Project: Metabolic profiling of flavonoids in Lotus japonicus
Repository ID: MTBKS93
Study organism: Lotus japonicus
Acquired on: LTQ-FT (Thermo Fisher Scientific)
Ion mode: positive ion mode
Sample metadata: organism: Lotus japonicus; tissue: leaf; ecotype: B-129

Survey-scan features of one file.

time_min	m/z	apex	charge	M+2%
7.15	783.2397	7.9e3	-	-
7.16	441.1106	2.2e4	-	-
7.16	744.0817	2.0e4	-	-
7.16	358.1608	1.7e4	-	-
7.16	542.0679	1.7e4	-	-
7.16	881.3232	1.5e4	-	-
7.16	1446.3455	1.3e4	-	-
7.16	389.1652	1.3e4	-	-
7.16	411.1470	1.3e4	-	-
7.16	361.1160	1.2e4	-	-
7.16	217.0681	9.1e3	-	-
7.16	337.0894	9.0e3	-	-
7.16	428.0364	7.6e3	-	-
7.17	577.2347	2.6e4	-	-
7.17	332.0555	2.5e4	-	-
7.17	459.2083	2.1e4	-	-
7.17	340.1230	1.6e4	-	-
7.17	221.3740	1.2e4	-	-
7.17	558.2402	1.2e4	-	-
7.17	221.3710	1.1e4	-	-
7.17	221.3727	8.9e3	-	-
7.17	244.0926	8.9e3	-	-
7.19	470.1436	8.6e3	-	-
7.21	361.0529	1.6e4	-	-
7.21	662.2131	1.3e4	-	-
7.21	667.1689	9.5e3	-	-
7.22	308.0004	1.6e4	-	-
7.22	345.0789	1.0e4	-	-
7.25	376.0378	2.4e4	-	-
7.25	378.0349	2.4e4	-	-
7.25	309.9974	1.6e4	-	-
7.25	482.1072	1.4e4	-	-
7.25	512.1473	1.2e4	-	-
7.25	380.0319	8.0e3	-	-
7.30	381.0679	7.7e3	-	-
7.32	249.2058	1.0e4	-	-
7.44	249.2058	1.1e4	-	-
7.48	308.0003	1.6e4	1	-
7.57	380.0320	8.7e3	-	-
7.58	376.0378	2.3e4	1	-
